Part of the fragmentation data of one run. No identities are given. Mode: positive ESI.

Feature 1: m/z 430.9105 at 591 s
{"Mz": [226.9506, 158.9635, 429.3081, 429.2365, 190.8935, 396.9449, 204.8398, 264.9666, 268.9708, 429.3447, 299.1166, 184.8928, 328.1270, 361.1590, 176.9716, 90.9724, 228.2020, 193.7714, 376.4252],
 "I": [1.000, 0.426, 0.323, 0.251, 0.237, 0.229, 0.217, 0.214, 0.214, 0.209, 0.206, 0.194, 0.186, 0.180, 0.154, 0.120, 0.117, 0.054, 0.054]}

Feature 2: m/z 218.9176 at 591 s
{"Mz": [174.1283, 176.1143, 90.9751, 177.1381],
 "I": [1.000, 0.860, 0.810, 0.600]}

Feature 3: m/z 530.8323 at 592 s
{"Mz": [226.9511, 158.9644, 296.8648, 362.9312, 260.7108, 90.9776, 258.1124, 243.9387, 446.7155, 277.2191, 313.2068, 521.3649, 346.0962, 392.8688, 306.0057, 231.9315, 364.7861, 418.8326, 467.5469],
 "I": [1.000, 0.432, 0.384, 0.284, 0.278, 0.246, 0.224, 0.214, 0.214, 0.203, 0.197, 0.195, 0.178, 0.170, 0.146, 0.135, 0.097, 0.070, 0.057]}

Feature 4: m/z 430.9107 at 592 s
{"Mz": [226.9477, 294.9374, 176.9774, 293.0763, 165.1163, 362.9449, 158.9607, 429.3175, 315.1023, 202.9705, 216.9271, 304.9713, 204.0748, 240.9328],
 "I": [1.000, 0.489, 0.242, 0.214, 0.188, 0.180, 0.178, 0.176, 0.156, 0.143, 0.141, 0.111, 0.083, 0.028]}

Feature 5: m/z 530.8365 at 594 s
{"Mz": [226.9498, 158.9622, 90.9754, 294.9462, 228.9595, 362.9262, 300.8806, 346.7837, 363.0795, 361.9393, 398.1806, 347.8401, 350.8124, 529.2438, 256.9580, 264.9964, 528.4025, 488.3929, 444.7655, 328.8642, 385.2667, 315.9736],
 "I": [1.000, 0.443, 0.306, 0.279, 0.156, 0.120, 0.109, 0.104, 0.097, 0.096, 0.093, 0.092, 0.090, 0.089, 0.082, 0.082, 0.072, 0.070, 0.065, 0.063, 0.061, 0.059]}

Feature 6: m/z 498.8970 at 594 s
{"Mz": [226.9506, 284.8227, 158.9581, 148.0860, 362.9223, 90.9763, 363.9256, 258.8882, 322.8685, 362.9479, 497.2956, 430.9145, 216.9149, 227.9480, 184.9792, 226.7910, 412.4170, 228.1776],
 "I": [1.000, 0.254, 0.182, 0.173, 0.169, 0.162, 0.154, 0.150, 0.115, 0.111, 0.094, 0.088, 0.075, 0.068, 0.064, 0.049, 0.038, 0.026]}

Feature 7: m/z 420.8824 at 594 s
{"Mz": [90.9764, 226.9466, 216.9242, 418.2489, 280.9089, 184.8887, 82.9438, 217.1124, 321.1037, 372.9494, 354.9959, 353.8977, 216.1039, 222.9047, 356.1592, 376.8876, 354.8938, 372.8769, 243.9530, 317.9358],
 "I": [1.000, 0.656, 0.559, 0.434, 0.344, 0.333, 0.280, 0.247, 0.247, 0.244, 0.233, 0.229, 0.208, 0.179, 0.176, 0.168, 0.125, 0.122, 0.065, 0.065]}

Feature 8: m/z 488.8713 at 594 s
{"Mz": [226.9462, 222.9038, 90.9787, 181.0351, 308.9064, 158.9629, 215.7889, 304.8511, 446.2784, 240.9171, 321.9345, 352.8954, 487.3230, 441.3246, 487.3458, 420.8745, 337.0026, 242.8649, 101.0675, 284.8075, 376.8875, 349.8262],
 "I": [1.000, 0.604, 0.504, 0.442, 0.387, 0.371, 0.325, 0.325, 0.321, 0.312, 0.292, 0.271, 0.271, 0.262, 0.262, 0.254, 0.246, 0.238, 0.233, 0.225, 0.137, 0.125]}

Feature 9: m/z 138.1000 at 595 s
{"Mz": [124.0622],
 "I": [1.000]}

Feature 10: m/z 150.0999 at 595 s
{"Mz": [82.9362, 110.0696, 80.9479, 133.0835, 134.0651],
 "I": [1.000, 0.947, 0.754, 0.666, 0.588]}

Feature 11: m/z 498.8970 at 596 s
{"Mz": [226.9488, 158.9614, 362.9341, 390.8484, 322.8733, 346.7816, 306.1288, 178.0043, 294.9422, 404.8438, 258.8227, 460.9898, 90.9793, 497.0039, 330.7799, 496.3240, 488.2922, 497.3816, 226.9074, 430.9069, 292.8526],
 "I": [1.000, 0.557, 0.406, 0.153, 0.142, 0.128, 0.125, 0.124, 0.119, 0.108, 0.098, 0.090, 0.086, 0.086, 0.084, 0.078, 0.072, 0.067, 0.053, 0.038, 0.031]}

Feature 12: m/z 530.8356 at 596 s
{"Mz": [226.9513, 461.8256, 319.8297, 257.0029, 454.8112, 170.0323, 427.3037, 400.9332, 229.2367, 132.9897, 226.9943],
 "I": [1.000, 0.130, 0.119, 0.107, 0.106, 0.101, 0.081, 0.070, 0.044, 0.031, 0.028]}

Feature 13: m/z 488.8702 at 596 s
{"Mz": [216.9228, 222.9097, 308.9040, 240.9137, 226.9494, 158.9661, 232.9117, 216.9532, 415.8062, 217.9249, 463.7987, 348.9788, 284.9163, 276.7854, 217.9455, 376.8857, 320.7872, 486.3014, 487.3144, 148.9926, 420.8832, 352.8971],
 "I": [1.000, 0.615, 0.456, 0.369, 0.340, 0.334, 0.273, 0.268, 0.255, 0.220, 0.220, 0.218, 0.210, 0.196, 0.186, 0.186, 0.175, 0.175, 0.164, 0.162, 0.162, 0.151]}

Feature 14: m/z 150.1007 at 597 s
{"Mz": [150.1028, 133.0760, 110.0698, 116.9789, 134.0720],
 "I": [1.000, 0.217, 0.153, 0.147, 0.080]}

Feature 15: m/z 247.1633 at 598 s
{"Mz": [124.0888, 247.1667, 125.0918, 181.9475, 242.9481, 124.1357, 206.1379, 234.9240, 232.1498, 225.9783, 227.9438, 213.8510, 224.9396, 192.8742, 204.9206, 203.9070],
 "I": [1.000, 0.733, 0.167, 0.155, 0.140, 0.127, 0.125, 0.116, 0.106, 0.097, 0.085, 0.075, 0.072, 0.067, 0.055, 0.043]}

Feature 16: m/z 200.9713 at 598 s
{"Mz": [161.9688, 115.9658, 200.9684, 179.9806, 155.9777, 159.9465, 177.9580, 99.9715, 158.9677, 184.9837, 133.9722, 159.9706, 132.9680, 181.9919, 182.9519, 156.9794, 191.9564, 180.0144],
 "I": [1.000, 0.773, 0.698, 0.572, 0.496, 0.435, 0.349, 0.324, 0.252, 0.252, 0.237, 0.237, 0.230, 0.191, 0.183, 0.058, 0.054, 0.050]}

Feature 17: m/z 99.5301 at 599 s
{"Mz": [88.0230, 97.0283, 79.0171, 96.0091, 97.0087, 88.0043, 87.0007, 98.0200, 82.9935, 76.9346, 98.0050, 82.0132, 89.9652],
 "I": [1.000, 0.735, 0.542, 0.224, 0.223, 0.216, 0.136, 0.086, 0.081, 0.073, 0.061, 0.060, 0.046]}

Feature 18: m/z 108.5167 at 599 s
{"Mz": [89.9610, 98.0107, 96.0106, 97.0322, 87.0023, 106.0079, 79.0167, 97.0062, 90.9443, 88.0075, 105.0115, 98.9594],
 "I": [1.000, 0.645, 0.476, 0.350, 0.322, 0.281, 0.262, 0.229, 0.198, 0.193, 0.176, 0.171]}

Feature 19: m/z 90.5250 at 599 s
{"Mz": [88.0226, 79.0174, 81.5173, 88.5233, 87.8262, 88.1914, 90.5241],
 "I": [1.000, 0.583, 0.220, 0.128, 0.125, 0.114, 0.084]}

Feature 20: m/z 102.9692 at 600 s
{"Mz": [84.9599, 97.0288, 102.9692, 79.0161, 88.0220, 92.0160, 100.0362, 84.9892, 101.1061],
 "I": [1.000, 0.326, 0.231, 0.199, 0.185, 0.082, 0.057, 0.048, 0.032]}

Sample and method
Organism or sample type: Homo sapiens
Instrument: maXis
Study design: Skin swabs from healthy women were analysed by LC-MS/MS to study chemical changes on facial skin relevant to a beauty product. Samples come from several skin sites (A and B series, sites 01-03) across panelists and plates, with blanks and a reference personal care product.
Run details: material: facial skin swab; clinical group: healthy; method: C18 reverse phase, ESI positive, maXis; extract: ethanol-water 1:1
Study: Shiseido skin samples
Keywords: skin, beauty products
Accession: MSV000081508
